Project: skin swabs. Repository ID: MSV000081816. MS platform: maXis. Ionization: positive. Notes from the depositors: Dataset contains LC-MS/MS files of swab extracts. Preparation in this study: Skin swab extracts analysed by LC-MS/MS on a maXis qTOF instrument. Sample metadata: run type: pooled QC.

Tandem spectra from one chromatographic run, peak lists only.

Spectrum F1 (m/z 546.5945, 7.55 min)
#m/z,abundance
161.1185,3
238.8914,4
271.1500,4
294.3098,9
296.3167,3
298.3407,23
299.3503,4
325.2396,4
387.2236,3
393.3244,3
441.3631,3
518.8607,4
544.5886,8
546.5931,100

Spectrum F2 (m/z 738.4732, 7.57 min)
#m/z,abundance
89.0576,5
175.1370,5
225.1376,5
229.2131,5
277.1443,5
287.2633,10
394.2076,5
442.3091,6
444.2927,5
529.3575,6
735.5216,100
735.9975,10
736.5256,61
738.4741,54

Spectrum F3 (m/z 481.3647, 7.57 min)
#m/z,abundance
89.0593,25
191.9958,14
209.1465,27
225.2529,27
273.0157,23
283.2256,12
336.1886,15
391.8040,13
420.2231,16
441.3680,13
458.3171,12
470.8183,24
475.1216,25
481.3651,100

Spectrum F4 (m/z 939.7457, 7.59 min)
#m/z,abundance
228.1207,78
300.9050,88
437.9352,69
440.3151,68
481.3686,63
565.0069,61
583.2952,67
642.3953,57
672.9354,92
731.4802,62
899.6259,66
922.1946,56
937.6271,100
937.7448,54

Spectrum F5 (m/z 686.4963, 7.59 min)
#m/z,abundance
89.0574,18
90.0670,19
133.0910,21
134.0882,21
171.1728,19
221.1509,32
228.1239,100
232.1327,27
244.1274,22
272.2108,19
327.2012,21
355.2937,19
669.5273,24
683.9684,22

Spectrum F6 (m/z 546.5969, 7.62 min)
#m/z,abundance
81.0322,4
89.0632,3
100.0719,4
117.0873,4
186.1953,4
199.1695,3
221.0985,3
228.1206,3
298.3477,23
299.3513,5
305.1262,2
540.3074,2
544.5811,6
546.5948,100

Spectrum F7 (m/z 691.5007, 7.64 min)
#m/z,abundance
161.0298,11
217.0376,12
228.1196,47
229.1278,17
307.2100,11
368.2113,10
439.3228,16
593.3518,11
606.3785,15
629.4292,11
650.9355,11
689.5112,18
689.9701,12
691.4933,100

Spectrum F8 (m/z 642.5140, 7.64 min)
#m/z,abundance
127.1516,35
133.0843,47
161.1119,18
167.8862,15
221.1495,17
290.2295,18
333.2178,14
343.3132,15
377.2109,15
538.4907,15
625.4810,32
626.4901,29
639.9246,19
642.5117,100

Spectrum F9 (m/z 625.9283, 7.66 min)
#m/z,abundance
127.1451,44
133.0846,84
199.0988,32
221.1372,39
313.3069,32
322.7430,38
485.3389,38
505.8092,51
584.3893,34
617.4160,46
622.0065,42
623.4067,78
624.4037,100
625.9280,71

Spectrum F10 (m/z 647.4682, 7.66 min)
#m/z,abundance
177.1365,8
205.1522,11
276.1533,14
305.1051,9
311.1694,11
335.2293,12
371.1564,9
432.9233,11
480.7512,10
501.3603,10
595.4989,8
606.3934,12
644.0000,8
647.4691,100

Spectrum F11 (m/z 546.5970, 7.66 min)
#m/z,abundance
143.1157,4
189.1196,3
265.2497,3
294.3150,12
296.3292,6
298.3476,24
307.1999,4
493.9939,5
500.3180,4
516.9958,3
543.3831,9
543.5602,4
544.3882,16
546.5928,100

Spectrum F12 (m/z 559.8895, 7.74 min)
#m/z,abundance
101.0612,59
210.1139,60
228.1201,61
301.7114,60
337.2472,70
343.0311,52
357.0866,51
474.7635,55
491.2747,56
511.3344,51
528.3338,50
530.6025,51
534.3341,67
551.8788,100

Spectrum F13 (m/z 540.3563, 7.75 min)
#m/z,abundance
140.0652,5
163.1340,6
175.1310,6
225.2571,8
229.2240,5
355.0672,10
417.7343,5
463.2426,6
521.4699,5
522.3655,5
529.3681,6
537.6057,11
538.6176,7
540.3536,100

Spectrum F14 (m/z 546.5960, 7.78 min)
#m/z,abundance
185.2001,3
228.1190,3
256.8186,4
294.3159,7
296.3289,3
298.3443,32
299.3608,5
339.2421,3
351.8562,3
506.0136,3
517.3758,3
543.5748,6
544.5718,11
546.5943,100

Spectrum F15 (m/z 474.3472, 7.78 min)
#m/z,abundance
89.0602,77
122.1076,57
130.0852,57
133.0846,98
177.1098,100
181.1614,53
199.0913,51
199.1255,89
225.2639,51
378.2250,56
424.3878,53
441.3716,66
464.3176,81
471.3611,53

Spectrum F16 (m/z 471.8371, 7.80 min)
#m/z,abundance
89.0609,100
133.0845,73
144.0791,93
158.9629,47
189.1398,63
190.0485,46
206.1334,48
225.2503,52
241.1421,79
299.1689,56
333.1895,48
377.2162,40
455.7222,41
463.8207,48

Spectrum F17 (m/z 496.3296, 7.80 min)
#m/z,abundance
87.0483,37
89.0593,22
133.0814,18
221.1416,29
233.1720,21
270.3123,25
333.2045,23
336.2274,26
369.8073,18
418.8180,22
429.3837,25
477.4170,18
494.5672,100
496.3227,71

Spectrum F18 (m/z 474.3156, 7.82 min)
#m/z,abundance
103.0680,25
108.0843,23
124.0829,23
135.1149,22
195.9454,26
228.1175,34
332.2826,29
335.9570,24
359.2519,27
433.2940,25
453.8377,22
457.3721,33
460.3910,23
474.3155,100

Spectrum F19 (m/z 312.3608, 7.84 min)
#m/z,abundance
99.1144,4
170.1924,3
183.2151,3
214.2097,5
228.1027,4
267.0855,3
271.2606,4
272.2645,3
276.2699,3
277.0995,3
293.2798,4
310.3108,7
310.3464,3
312.3616,100

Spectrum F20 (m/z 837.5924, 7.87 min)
#m/z,abundance
225.1767,9
227.1984,9
455.2037,13
490.1990,11
531.3563,13
547.2423,11
553.6453,10
735.5153,10
739.9750,9
778.5112,12
793.5471,10
835.4759,10
835.9465,11
837.5935,100

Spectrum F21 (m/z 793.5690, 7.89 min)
#m/z,abundance
228.1213,6
254.8162,5
271.1964,7
280.8586,5
285.1279,5
431.7511,5
453.8535,4
652.8099,4
676.3500,4
699.4211,8
789.6111,4
791.5285,10
791.5675,8
793.5600,100

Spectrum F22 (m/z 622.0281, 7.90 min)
#m/z,abundance
185.1870,10
250.9099,12
256.1742,12
263.0068,9
269.9346,8
274.9309,10
311.9452,13
327.9494,10
540.0039,14
541.0073,11
619.4183,27
619.9238,10
620.4067,9
622.0285,100

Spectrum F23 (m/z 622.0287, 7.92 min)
#m/z,abundance
89.0678,8
231.1605,6
248.9153,12
289.1513,6
306.2179,7
306.9573,7
393.9667,7
475.9827,10
616.9348,7
619.3862,22
619.4295,19
619.9131,21
620.4091,12
622.0261,100

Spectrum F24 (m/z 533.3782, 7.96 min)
#m/z,abundance
117.0929,4
179.0024,3
198.1472,4
200.9356,3
228.1109,5
271.1507,3
312.3692,3
370.7141,3
371.2476,3
446.2800,4
486.7828,4
493.3566,3
531.3651,3
533.3811,100

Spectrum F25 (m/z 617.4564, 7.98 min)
#m/z,abundance
228.1194,6
229.1213,3
257.1221,2
258.0373,3
280.0396,2
290.1362,3
348.2915,2
432.8179,2
595.9980,2
597.6976,3
609.3793,4
615.4411,2
615.5869,3
617.4590,100

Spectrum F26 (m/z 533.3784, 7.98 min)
#m/z,abundance
157.1258,5
282.3164,4
329.1827,3
364.2252,5
410.9311,4
434.2654,4
447.2605,4
448.2755,3
472.0793,3
476.3279,3
530.3969,6
531.3590,8
531.4122,7
533.3801,100

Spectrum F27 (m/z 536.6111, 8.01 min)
#m/z,abundance
157.1216,7
222.1403,6
228.1252,8
230.1335,5
265.1313,6
296.3445,7
298.3466,10
320.0139,6
437.7068,6
521.4218,6
533.3851,18
534.3815,20
534.5973,17
536.6100,100

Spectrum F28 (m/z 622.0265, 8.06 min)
#m/z,abundance
185.0165,5
208.9568,7
210.9166,6
228.1196,5
268.9339,5
315.1534,5
329.9584,9
413.9825,6
424.3234,5
558.0077,5
619.4220,9
619.9287,7
620.4310,7
622.0247,100

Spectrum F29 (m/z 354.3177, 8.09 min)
#m/z,abundance
99.0637,4
127.0941,6
132.0924,3
147.0817,3
153.1653,3
191.1833,3
258.2300,5
295.2733,10
313.2955,17
315.2910,3
331.3017,43
332.3080,12
336.3031,11
354.3159,100

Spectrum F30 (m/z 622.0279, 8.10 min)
#m/z,abundance
101.0605,7
117.0924,7
141.0698,6
231.8992,8
269.9398,9
289.9356,11
310.9992,6
333.9597,7
393.9647,7
477.9858,8
540.0112,14
575.7374,8
619.4183,11
622.0308,100
